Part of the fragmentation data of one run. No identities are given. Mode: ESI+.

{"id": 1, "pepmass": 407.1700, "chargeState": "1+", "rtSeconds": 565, "mzs": [163.075, 173.096, 201.091, 213.091, 219.012, 227.107, 229.122, 237.091, 241.086, 241.122, 245.118, 255.102, 259.097, 259.133, 269.081, 269.118, 273.112, 283.097, 283.133, 287.091, 287.128, 297.112, 301.107, 301.143, 303.347, 315.086, 315.121, 319.116, 329.136, 333.149, 343.117, 347.112, 347.128, 347.149, 375.142, 407.168], "intensities": [4, 4, 5, 6, 6, 7, 5, 4, 4, 6, 5, 8, 4, 5, 5, 5, 7, 4, 5, 4, 7, 5, 6, 6, 5, 4, 9, 4, 7, 4, 4, 5, 4, 11, 8, 100]}

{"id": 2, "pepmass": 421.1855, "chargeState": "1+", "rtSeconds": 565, "mzs": [159.081, 201.091, 203.070, 211.112, 213.092, 219.251, 227.106, 229.086, 237.091, 241.086, 241.122, 251.106, 255.102, 255.138, 267.101, 269.081, 269.117, 273.112, 283.096, 283.133, 297.112, 301.107, 303.337, 311.128, 315.122, 329.101, 329.139, 343.118, 343.154, 347.111, 357.133, 361.128, 371.150, 389.124, 389.159, 421.184], "intensities": [5, 6, 5, 6, 7, 9, 5, 6, 5, 7, 5, 5, 9, 5, 5, 6, 8, 7, 5, 8, 5, 8, 10, 5, 6, 6, 6, 5, 7, 5, 5, 7, 5, 8, 7, 100]}

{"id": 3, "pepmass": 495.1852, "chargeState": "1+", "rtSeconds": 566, "mzs": [55.019, 55.020, 75.947, 97.065, 109.065, 119.086, 123.081, 159.082, 173.097, 177.091, 181.086, 189.091, 191.071, 201.091, 201.128, 203.070, 217.086, 241.086, 272.779, 289.106, 297.111, 301.106, 303.327, 303.348, 353.139, 375.143, 495.184], "intensities": [4, 3, 3, 3, 5, 3, 3, 3, 4, 3, 3, 3, 3, 4, 3, 5, 4, 5, 3, 3, 3, 3, 6, 7, 5, 3, 100]}

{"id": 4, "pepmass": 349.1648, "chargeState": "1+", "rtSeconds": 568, "mzs": [159.081, 173.096, 185.096, 187.112, 197.096, 201.091, 201.127, 211.075, 211.112, 215.071, 215.107, 225.091, 229.086, 229.122, 239.107, 243.102, 243.138, 247.097, 257.081, 257.117, 261.112, 271.097, 271.133, 275.091, 275.128, 289.107, 289.123, 289.143, 303.121, 303.157, 317.100, 317.136, 321.151, 331.114, 331.151, 349.162], "intensities": [6, 7, 7, 8, 7, 10, 7, 8, 7, 9, 12, 6, 15, 12, 7, 15, 8, 7, 13, 11, 9, 12, 12, 10, 11, 26, 12, 19, 10, 7, 13, 14, 8, 6, 9, 100]}

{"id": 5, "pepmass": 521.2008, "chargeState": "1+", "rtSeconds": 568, "mzs": [57.910, 57.911, 76.945, 81.071, 93.070, 95.050, 107.086, 107.091, 149.060, 157.064, 161.096, 165.091, 181.086, 209.081, 217.086, 220.847, 220.858, 221.081, 227.107, 239.107, 253.122, 259.132, 269.117, 303.331, 369.097, 377.235, 397.127, 417.187, 429.119, 429.156, 433.181, 489.175, 489.228, 503.192, 512.097, 521.199], "intensities": [3, 2, 2, 3, 2, 2, 2, 2, 3, 3, 2, 2, 3, 2, 2, 4, 4, 2, 3, 3, 3, 3, 3, 6, 2, 2, 2, 2, 3, 3, 2, 2, 3, 3, 2, 100]}

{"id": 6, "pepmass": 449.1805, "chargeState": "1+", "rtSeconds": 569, "mzs": [187.112, 216.175, 217.178, 220.091, 223.112, 225.127, 227.108, 231.102, 241.086, 241.123, 255.102, 257.118, 265.087, 269.117, 283.097, 283.133, 293.118, 303.338, 311.092, 311.128, 315.122, 325.107, 329.102, 329.139, 339.123, 353.139, 357.135, 371.149, 371.185, 375.144, 385.130, 389.159, 403.175, 417.155, 431.170, 449.179], "intensities": [3, 3, 5, 2, 3, 3, 3, 3, 3, 4, 3, 2, 3, 3, 3, 3, 3, 6, 4, 4, 2, 2, 4, 4, 2, 3, 4, 3, 3, 3, 3, 4, 3, 5, 4, 100]}

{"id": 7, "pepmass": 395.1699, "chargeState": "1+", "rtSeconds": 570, "mzs": [199.112, 201.091, 215.107, 229.123, 235.112, 239.107, 243.101, 247.096, 247.112, 257.117, 275.107, 275.128, 275.144, 279.138, 289.123, 293.117, 293.154, 303.139, 303.336, 307.133, 307.169, 317.138, 317.155, 321.112, 321.151, 335.091, 335.131, 335.166, 335.201, 349.143, 349.180, 363.144, 367.154, 367.190, 377.138, 395.167], "intensities": [9, 9, 11, 9, 9, 10, 12, 11, 10, 12, 13, 10, 8, 8, 12, 10, 8, 10, 17, 14, 8, 9, 8, 12, 15, 9, 21, 22, 9, 11, 12, 13, 14, 9, 9, 100]}

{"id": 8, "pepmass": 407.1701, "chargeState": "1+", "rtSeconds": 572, "mzs": [185.096, 201.091, 213.091, 215.107, 218.081, 227.107, 229.086, 241.086, 241.122, 245.081, 245.117, 255.102, 259.096, 259.133, 269.080, 269.117, 273.112, 283.133, 287.126, 297.112, 301.107, 301.143, 303.331, 315.123, 329.138, 333.133, 343.118, 343.154, 347.112, 347.145, 347.202, 357.133, 375.143, 379.154, 389.159, 407.168], "intensities": [5, 5, 6, 5, 6, 6, 4, 5, 4, 3, 5, 6, 4, 4, 4, 7, 6, 5, 8, 4, 5, 5, 7, 6, 6, 5, 5, 4, 4, 8, 3, 5, 7, 4, 4, 100]}

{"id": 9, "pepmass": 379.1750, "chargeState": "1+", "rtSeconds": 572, "mzs": [159.081, 213.091, 217.086, 227.070, 227.107, 231.102, 241.086, 241.123, 245.081, 245.118, 255.101, 259.097, 259.133, 269.117, 273.112, 273.148, 277.122, 287.090, 287.127, 291.122, 291.138, 301.107, 301.143, 303.333, 305.118, 305.138, 319.097, 319.117, 319.133, 319.153, 319.172, 329.138, 347.112, 347.145, 361.165, 379.173], "intensities": [5, 7, 5, 5, 7, 7, 7, 6, 5, 8, 6, 10, 8, 5, 9, 6, 5, 7, 6, 5, 6, 5, 6, 6, 6, 6, 5, 9, 8, 9, 6, 6, 5, 6, 5, 100]}

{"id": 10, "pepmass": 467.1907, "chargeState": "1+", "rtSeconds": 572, "mzs": [51.909, 69.002, 75.927, 123.081, 133.101, 145.065, 149.060, 161.096, 171.117, 197.097, 215.108, 217.086, 223.006, 229.123, 235.075, 235.097, 241.087, 241.121, 247.111, 255.065, 255.101, 255.138, 269.118, 279.122, 281.118, 287.128, 291.122, 295.133, 301.123, 303.335, 311.129, 349.360, 361.179, 435.180, 449.191, 467.188], "intensities": [3, 4, 4, 3, 5, 5, 5, 4, 4, 4, 4, 4, 6, 4, 4, 3, 5, 4, 5, 5, 5, 4, 4, 4, 3, 4, 4, 4, 5, 11, 4, 4, 5, 4, 4, 100]}

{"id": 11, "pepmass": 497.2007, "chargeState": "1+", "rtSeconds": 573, "mzs": [83.050, 95.050, 105.070, 119.050, 135.081, 159.081, 161.096, 171.117, 177.091, 191.070, 199.036, 199.111, 201.091, 211.076, 223.112, 239.107, 243.103, 257.117, 263.106, 281.155, 283.134, 285.113, 293.118, 303.344, 317.119, 331.133, 332.034, 345.150, 363.160, 377.139, 391.193, 423.181, 437.160, 437.196, 479.204, 497.199], "intensities": [8, 8, 9, 9, 7, 8, 12, 8, 8, 8, 8, 8, 8, 9, 8, 11, 9, 8, 8, 8, 8, 8, 7, 12, 10, 8, 8, 12, 11, 10, 8, 8, 8, 19, 8, 100]}

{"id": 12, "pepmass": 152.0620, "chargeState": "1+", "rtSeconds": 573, "mzs": [63.075, 66.915, 81.071, 86.060, 106.074, 110.069, 115.886, 124.084, 124.121, 134.105, 152.063], "intensities": [2, 2, 2, 2, 2, 2, 2, 3, 2, 2, 100]}

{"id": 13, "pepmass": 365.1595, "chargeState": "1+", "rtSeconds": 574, "mzs": [175.075, 185.096, 199.075, 199.111, 213.091, 217.086, 217.122, 227.070, 227.107, 231.101, 241.085, 241.122, 245.080, 245.116, 255.101, 259.096, 259.132, 263.106, 273.111, 277.122, 277.156, 287.090, 287.127, 291.101, 291.121, 291.139, 303.337, 305.100, 305.116, 305.137, 305.153, 319.132, 333.129, 337.145, 337.182, 365.157], "intensities": [4, 6, 7, 4, 7, 5, 6, 4, 7, 5, 4, 5, 6, 10, 5, 6, 4, 5, 11, 9, 5, 4, 7, 5, 5, 5, 6, 6, 11, 12, 9, 5, 9, 8, 5, 100]}

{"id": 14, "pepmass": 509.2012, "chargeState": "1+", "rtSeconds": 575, "mzs": [107.086, 109.065, 113.060, 131.933, 137.060, 138.818, 147.951, 155.070, 165.055, 173.096, 175.076, 187.112, 193.086, 201.092, 205.085, 219.102, 223.087, 225.092, 233.082, 241.123, 255.102, 259.098, 266.027, 271.133, 272.193, 277.122, 279.137, 293.117, 303.332, 303.349, 317.101, 339.122, 346.367, 449.153, 449.189, 509.200], "intensities": [4, 4, 3, 4, 3, 3, 3, 3, 4, 3, 4, 3, 3, 5, 4, 4, 6, 4, 4, 4, 3, 3, 3, 3, 3, 4, 3, 5, 6, 4, 3, 3, 3, 3, 3, 100]}

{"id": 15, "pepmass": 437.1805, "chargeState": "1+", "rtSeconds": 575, "mzs": [121.065, 189.091, 201.091, 215.107, 217.086, 218.193, 225.092, 241.123, 257.081, 257.117, 267.102, 271.097, 275.143, 281.117, 285.075, 285.113, 289.107, 303.121, 303.140, 303.332, 313.071, 313.106, 317.101, 317.120, 327.122, 331.116, 331.135, 341.138, 345.098, 345.132, 373.092, 377.121, 377.174, 405.153, 409.202, 437.178], "intensities": [3, 3, 4, 3, 3, 8, 4, 3, 4, 4, 3, 3, 3, 4, 4, 3, 3, 3, 3, 8, 6, 3, 3, 3, 3, 4, 3, 3, 6, 3, 3, 4, 5, 6, 3, 100]}

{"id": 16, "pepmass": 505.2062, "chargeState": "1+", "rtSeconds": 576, "mzs": [81.070, 151.076, 161.060, 231.101, 245.082, 251.107, 253.124, 255.102, 267.102, 277.122, 303.328, 303.346, 311.165, 335.128, 339.124, 339.160, 349.144, 353.103, 373.167, 381.131, 395.113, 395.147, 427.175, 443.204, 445.116, 445.152, 445.186, 455.170, 459.165, 459.202, 461.213, 473.146, 473.182, 473.218, 487.194, 505.204], "intensities": [2, 3, 4, 2, 3, 3, 2, 4, 3, 2, 3, 3, 3, 3, 3, 3, 3, 3, 2, 2, 3, 3, 3, 3, 3, 4, 4, 3, 3, 3, 3, 4, 7, 3, 3, 100]}

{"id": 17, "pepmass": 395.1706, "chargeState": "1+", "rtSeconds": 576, "mzs": [161.096, 173.096, 187.076, 197.097, 201.091, 229.086, 233.132, 243.102, 257.117, 261.112, 261.128, 265.122, 275.091, 275.107, 277.123, 279.101, 289.106, 289.123, 289.159, 293.118, 293.154, 303.345, 307.097, 307.134, 321.112, 321.149, 321.185, 335.091, 335.131, 335.167, 335.201, 349.143, 353.175, 367.153, 367.191, 395.167], "intensities": [9, 8, 8, 8, 11, 8, 8, 9, 12, 10, 9, 11, 9, 13, 8, 10, 10, 11, 8, 8, 11, 12, 8, 19, 12, 9, 9, 10, 21, 22, 9, 11, 8, 12, 9, 100]}

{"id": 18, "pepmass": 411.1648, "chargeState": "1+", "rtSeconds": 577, "mzs": [185.096, 235.112, 237.128, 247.112, 249.127, 259.109, 263.107, 265.122, 277.122, 277.159, 279.138, 287.104, 291.103, 291.138, 295.133, 305.117, 305.155, 309.148, 319.133, 323.128, 323.163, 337.107, 337.144, 337.180, 347.127, 351.123, 351.159, 351.196, 365.138, 365.175, 379.118, 379.151, 383.149, 383.185, 393.170, 411.160], "intensities": [16, 15, 13, 14, 23, 31, 19, 13, 16, 14, 17, 14, 22, 26, 15, 21, 13, 16, 47, 22, 23, 15, 28, 17, 16, 44, 56, 20, 17, 27, 23, 76, 18, 15, 15, 100]}

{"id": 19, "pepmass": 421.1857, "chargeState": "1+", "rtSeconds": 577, "mzs": [94.066, 95.069, 185.096, 197.096, 199.112, 213.091, 215.107, 223.112, 227.107, 229.086, 231.102, 241.086, 241.122, 251.107, 255.101, 269.081, 269.117, 273.112, 283.133, 287.128, 297.148, 301.107, 301.144, 303.342, 311.128, 315.122, 329.102, 329.139, 343.155, 361.124, 361.165, 371.149, 389.124, 389.160, 403.175, 421.184], "intensities": [13, 4, 4, 4, 4, 6, 5, 4, 6, 4, 4, 4, 7, 5, 7, 4, 7, 5, 5, 5, 4, 6, 5, 12, 5, 4, 6, 7, 5, 8, 4, 5, 7, 6, 5, 100]}

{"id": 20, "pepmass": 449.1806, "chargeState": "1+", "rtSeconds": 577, "mzs": [109.065, 137.060, 175.076, 191.107, 205.086, 213.091, 216.175, 217.178, 225.091, 243.102, 255.102, 273.148, 279.103, 283.096, 283.134, 287.128, 297.112, 301.106, 303.337, 311.128, 325.107, 329.137, 339.123, 343.154, 353.138, 357.133, 371.113, 371.151, 375.141, 389.160, 389.197, 417.121, 417.154, 417.191, 431.170, 449.179], "intensities": [3, 2, 2, 2, 2, 2, 2, 4, 3, 2, 2, 2, 2, 4, 3, 3, 4, 3, 3, 4, 3, 2, 3, 2, 3, 2, 3, 4, 2, 5, 2, 2, 5, 2, 3, 100]}

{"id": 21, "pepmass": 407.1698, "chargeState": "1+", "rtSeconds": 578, "mzs": [123.056, 199.112, 203.070, 203.107, 213.091, 215.107, 217.086, 217.975, 219.100, 227.107, 231.101, 241.086, 241.123, 245.118, 255.102, 259.097, 269.117, 273.113, 283.096, 287.092, 287.128, 297.112, 301.106, 301.144, 303.340, 311.127, 315.086, 315.122, 329.138, 343.118, 347.111, 347.146, 357.133, 375.143, 389.158, 407.168], "intensities": [6, 3, 3, 3, 6, 4, 3, 6, 5, 4, 3, 4, 4, 3, 6, 3, 5, 5, 3, 3, 5, 5, 3, 4, 8, 3, 4, 5, 7, 3, 3, 6, 5, 11, 4, 100]}

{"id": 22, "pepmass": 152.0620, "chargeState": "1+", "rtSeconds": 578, "mzs": [81.071, 109.867, 110.060, 124.076, 124.084, 134.104, 146.965, 152.062], "intensities": [1, 1, 3, 2, 1, 1, 1, 100]}

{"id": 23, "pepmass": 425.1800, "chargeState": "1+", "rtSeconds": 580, "mzs": [83.050, 211.112, 219.184, 223.111, 239.107, 241.122, 251.107, 263.107, 265.122, 277.122, 291.138, 303.328, 303.349, 305.118, 305.155, 309.148, 319.097, 319.133, 333.112, 333.149, 337.106, 337.143, 337.180, 347.128, 351.123, 351.160, 365.102, 365.138, 365.175, 365.212, 379.117, 379.153, 379.190, 393.172, 407.183, 425.177], "intensities": [11, 11, 17, 11, 11, 12, 11, 11, 11, 14, 15, 17, 12, 15, 13, 15, 12, 14, 16, 14, 11, 17, 12, 17, 15, 17, 14, 21, 18, 12, 11, 16, 16, 14, 19, 100]}

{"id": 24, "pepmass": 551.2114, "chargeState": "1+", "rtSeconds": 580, "mzs": [85.066, 107.086, 119.086, 121.102, 133.101, 141.055, 167.070, 175.075, 181.049, 191.106, 195.116, 201.091, 203.070, 211.112, 213.091, 225.092, 227.107, 243.100, 255.137, 257.116, 279.102, 303.331, 307.132, 321.945, 323.127, 324.130, 431.169, 441.152, 514.564, 519.185, 551.209], "intensities": [3, 3, 3, 2, 3, 3, 3, 4, 2, 3, 3, 3, 3, 2, 3, 3, 3, 3, 3, 3, 2, 5, 3, 3, 3, 3, 3, 4, 3, 7, 100]}

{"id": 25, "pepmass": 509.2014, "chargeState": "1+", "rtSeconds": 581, "mzs": [95.086, 109.066, 119.085, 121.065, 121.102, 135.081, 139.070, 140.881, 145.101, 181.085, 203.107, 209.081, 215.107, 221.233, 221.244, 239.108, 243.101, 289.123, 291.085, 303.333, 491.187, 509.199], "intensities": [3, 2, 2, 2, 3, 3, 2, 3, 3, 3, 4, 3, 3, 5, 5, 3, 4, 4, 3, 9, 3, 100]}

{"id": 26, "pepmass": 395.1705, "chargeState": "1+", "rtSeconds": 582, "mzs": [157.101, 161.096, 177.091, 201.090, 225.127, 229.122, 233.081, 239.106, 243.101, 257.117, 261.112, 265.122, 275.091, 275.127, 275.142, 279.138, 285.111, 289.106, 289.122, 293.117, 293.154, 307.096, 307.133, 321.112, 321.148, 335.090, 335.127, 335.167, 335.200, 349.143, 363.122, 363.160, 367.153, 367.189, 377.206, 395.167], "intensities": [8, 7, 8, 8, 7, 9, 7, 8, 11, 9, 7, 7, 9, 9, 10, 8, 9, 7, 11, 8, 6, 9, 11, 7, 11, 9, 18, 21, 7, 7, 7, 9, 10, 7, 8, 100]}

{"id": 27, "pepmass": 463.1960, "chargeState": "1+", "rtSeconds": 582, "mzs": [147.081, 161.097, 173.096, 181.071, 181.086, 213.091, 219.215, 253.158, 255.101, 265.122, 269.118, 277.156, 283.097, 283.132, 287.128, 293.117, 297.112, 297.149, 301.144, 303.334, 311.128, 313.107, 325.107, 329.138, 339.123, 343.153, 353.102, 353.138, 371.149, 403.138, 403.176, 413.158, 431.135, 431.170, 445.186, 463.194], "intensities": [3, 3, 3, 3, 3, 3, 7, 3, 4, 3, 3, 3, 5, 4, 3, 3, 3, 3, 3, 8, 4, 3, 3, 3, 4, 3, 4, 4, 4, 5, 5, 3, 4, 5, 6, 100]}

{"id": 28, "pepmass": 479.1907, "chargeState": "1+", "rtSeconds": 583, "mzs": [83.050, 105.070, 117.070, 119.086, 133.065, 133.101, 143.085, 145.102, 147.080, 157.101, 171.117, 173.096, 177.091, 183.116, 185.097, 201.091, 203.107, 211.148, 225.128, 235.111, 253.122, 265.122, 269.117, 281.116, 281.153, 293.116, 295.097, 303.328, 303.349, 323.128, 329.138, 351.122, 387.144, 435.200, 447.163, 479.189], "intensities": [3, 3, 4, 5, 2, 3, 2, 4, 3, 2, 3, 2, 2, 3, 2, 3, 2, 4, 2, 2, 2, 3, 2, 2, 2, 3, 3, 7, 5, 2, 2, 3, 3, 3, 4, 100]}

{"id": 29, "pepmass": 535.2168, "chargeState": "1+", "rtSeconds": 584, "mzs": [107.049, 109.065, 139.076, 163.075, 165.091, 171.080, 187.075, 187.111, 193.086, 197.097, 211.112, 225.092, 227.106, 229.087, 229.123, 247.095, 257.118, 277.122, 281.117, 283.134, 303.336, 309.077, 341.386, 351.122, 369.169, 383.148, 407.148, 415.173, 425.161, 457.187, 475.195, 491.222, 503.153, 503.191, 517.207, 535.215], "intensities": [3, 3, 3, 3, 3, 3, 3, 3, 3, 3, 3, 3, 3, 3, 3, 3, 3, 4, 3, 3, 5, 3, 3, 3, 3, 5, 3, 3, 3, 3, 3, 3, 4, 6, 4, 100]}

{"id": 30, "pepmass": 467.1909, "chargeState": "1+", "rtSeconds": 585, "mzs": [79.055, 85.065, 93.070, 102.050, 105.070, 109.065, 119.086, 123.081, 129.070, 131.086, 135.081, 145.101, 147.080, 153.073, 157.102, 159.080, 159.117, 163.075, 175.075, 181.087, 185.096, 185.133, 209.132, 217.087, 251.107, 253.122, 255.102, 259.169, 265.122, 301.106, 303.343, 311.128, 325.106, 347.127, 439.174, 467.189], "intensities": [4, 5, 8, 6, 8, 6, 7, 7, 4, 8, 5, 7, 5, 5, 5, 5, 6, 5, 5, 5, 5, 5, 5, 5, 5, 4, 5, 5, 5, 5, 15, 6, 6, 5, 4, 100]}

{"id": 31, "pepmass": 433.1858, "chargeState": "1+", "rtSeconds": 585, "mzs": [211.112, 213.091, 225.091, 225.128, 239.107, 253.086, 253.122, 267.102, 267.137, 271.132, 281.117, 285.112, 285.148, 295.096, 295.132, 299.128, 309.112, 313.107, 313.142, 327.123, 327.159, 341.102, 341.138, 345.133, 355.117, 355.154, 359.148, 369.133, 373.128, 373.162, 383.112, 387.179, 401.124, 401.157, 415.176, 433.184], "intensities": [4, 4, 3, 4, 6, 4, 5, 6, 4, 3, 5, 4, 5, 4, 6, 5, 4, 5, 6, 5, 5, 5, 5, 4, 4, 5, 4, 4, 7, 7, 4, 4, 6, 8, 4, 100]}

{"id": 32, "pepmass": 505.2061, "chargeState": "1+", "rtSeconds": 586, "mzs": [109.065, 119.086, 139.075, 147.081, 163.075, 175.075, 178.123, 179.126, 189.091, 211.112, 223.893, 239.107, 251.107, 267.101, 283.096, 297.112, 303.340, 309.112, 311.128, 321.149, 325.106, 335.128, 339.158, 349.144, 395.148, 413.120, 413.161, 427.138, 427.175, 445.148, 445.185, 461.215, 473.179, 487.195, 487.234, 505.204], "intensities": [3, 3, 3, 3, 3, 3, 3, 3, 3, 3, 3, 3, 3, 3, 3, 4, 4, 3, 3, 4, 3, 3, 3, 3, 3, 3, 4, 3, 3, 4, 6, 3, 8, 4, 3, 100]}

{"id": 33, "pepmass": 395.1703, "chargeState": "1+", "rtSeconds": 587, "mzs": [159.080, 175.075, 189.090, 211.111, 227.106, 229.121, 233.116, 243.100, 257.080, 257.116, 261.111, 261.126, 265.121, 267.137, 275.105, 275.142, 277.121, 279.136, 285.110, 289.122, 293.115, 293.152, 303.121, 303.327, 307.094, 307.131, 317.136, 321.150, 335.089, 335.126, 335.146, 335.163, 349.141, 367.152, 377.134, 395.166], "intensities": [8, 6, 7, 6, 7, 8, 8, 7, 6, 6, 7, 7, 9, 7, 7, 6, 7, 11, 8, 7, 7, 7, 8, 7, 7, 11, 9, 11, 8, 12, 6, 11, 10, 10, 7, 100]}

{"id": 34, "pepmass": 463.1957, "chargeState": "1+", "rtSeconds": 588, "mzs": [109.065, 151.076, 173.096, 189.091, 211.112, 215.107, 229.086, 253.122, 255.101, 265.122, 267.101, 269.117, 279.139, 283.133, 293.117, 297.111, 303.347, 311.092, 311.128, 325.106, 325.143, 329.137, 329.174, 339.122, 343.117, 357.134, 367.155, 371.147, 385.164, 403.139, 403.175, 417.189, 431.135, 431.168, 445.186, 463.194], "intensities": [3, 3, 3, 3, 3, 3, 3, 3, 3, 3, 3, 4, 3, 4, 4, 4, 7, 4, 3, 4, 4, 3, 3, 3, 4, 3, 3, 4, 3, 7, 5, 3, 3, 5, 3, 100]}

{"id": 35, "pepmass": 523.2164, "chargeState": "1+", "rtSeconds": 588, "mzs": [83.050, 94.999, 102.123, 105.070, 135.080, 145.065, 145.101, 147.080, 161.096, 163.075, 165.054, 171.080, 177.091, 187.112, 189.091, 197.096, 219.065, 225.091, 227.069, 227.106, 239.107, 245.081, 255.101, 259.132, 261.113, 265.122, 281.154, 297.112, 303.348, 329.137, 381.130, 463.206, 491.153, 491.191, 505.210, 523.214], "intensities": [5, 3, 3, 3, 4, 4, 4, 3, 4, 4, 3, 4, 4, 3, 5, 3, 3, 4, 4, 4, 5, 4, 5, 3, 3, 4, 4, 4, 4, 4, 4, 4, 7, 8, 3, 100]}

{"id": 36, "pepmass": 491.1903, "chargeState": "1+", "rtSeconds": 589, "mzs": [95.050, 109.065, 121.065, 164.107, 169.101, 203.105, 213.128, 215.107, 219.102, 219.185, 219.196, 241.123, 281.117, 295.134, 297.112, 303.331, 305.149, 307.096, 311.127, 321.148, 339.123, 349.107, 349.144, 353.174, 367.117, 371.148, 385.166, 399.143, 427.175, 431.171, 447.198, 459.164, 459.204, 473.182, 473.218, 491.189], "intensities": [2, 2, 2, 2, 2, 2, 3, 2, 2, 4, 3, 3, 2, 4, 4, 6, 2, 2, 4, 2, 3, 3, 3, 2, 2, 2, 2, 3, 2, 5, 2, 6, 3, 3, 2, 100]}

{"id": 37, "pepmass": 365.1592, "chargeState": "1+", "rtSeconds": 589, "mzs": [173.096, 185.096, 189.091, 199.111, 213.091, 217.086, 217.122, 217.798, 219.100, 227.107, 231.101, 245.080, 245.118, 255.102, 259.095, 259.132, 263.106, 263.142, 273.111, 277.121, 287.127, 291.101, 291.122, 291.139, 303.337, 305.080, 305.101, 305.117, 305.137, 305.153, 333.130, 337.105, 337.144, 337.180, 347.147, 365.156], "intensities": [4, 5, 4, 4, 7, 5, 4, 5, 4, 6, 6, 4, 9, 5, 5, 4, 4, 4, 7, 7, 7, 5, 4, 8, 8, 4, 6, 10, 13, 10, 10, 4, 6, 5, 4, 100]}

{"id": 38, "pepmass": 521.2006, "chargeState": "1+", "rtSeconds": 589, "mzs": [57.910, 57.911, 57.914, 95.050, 109.065, 135.080, 143.086, 151.076, 167.185, 175.075, 177.056, 185.096, 201.091, 204.208, 207.102, 217.085, 245.118, 251.093, 251.107, 253.120, 267.137, 295.134, 297.112, 303.336, 309.112, 313.108, 323.129, 341.136, 369.133, 401.161, 415.135, 429.153, 461.180, 477.210, 489.174, 521.199], "intensities": [3, 2, 2, 3, 2, 4, 2, 2, 2, 2, 2, 3, 2, 2, 2, 2, 2, 2, 2, 3, 2, 3, 2, 5, 2, 2, 3, 2, 2, 2, 2, 3, 2, 3, 6, 100]}

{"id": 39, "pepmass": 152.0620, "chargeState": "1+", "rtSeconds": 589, "mzs": [56.013, 60.898, 78.941, 79.055, 106.074, 109.065, 110.068, 123.060, 124.084, 152.062], "intensities": [1, 1, 1, 2, 3, 2, 3, 1, 4, 100]}

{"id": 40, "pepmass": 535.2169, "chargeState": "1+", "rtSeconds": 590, "mzs": [109.065, 135.081, 149.059, 151.075, 163.076, 175.076, 189.090, 217.122, 219.239, 227.106, 231.102, 233.080, 238.102, 243.101, 269.116, 273.112, 283.132, 285.148, 303.329, 303.350, 309.112, 309.148, 337.143, 339.122, 347.124, 351.122, 411.146, 457.219, 461.143, 461.181, 471.164, 475.160, 503.152, 503.191, 503.231, 535.215], "intensities": [3, 5, 4, 3, 3, 3, 3, 3, 9, 4, 3, 3, 3, 3, 4, 4, 3, 3, 8, 3, 3, 3, 3, 3, 3, 3, 3, 3, 3, 4, 3, 6, 5, 6, 3, 100]}

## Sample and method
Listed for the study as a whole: Synechococcus, environmental samples
Acquired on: Orbitrap QExactive HF
Preparation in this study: Solid-phase extracted DOM and algal extracts, reversed-phase LC, Orbitrap Q Exactive HF, positive mode MS2.
Material: mixture of algal extract and marine DOM
Data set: DOM Interlab-LCMS 2021 - lab15
MassIVE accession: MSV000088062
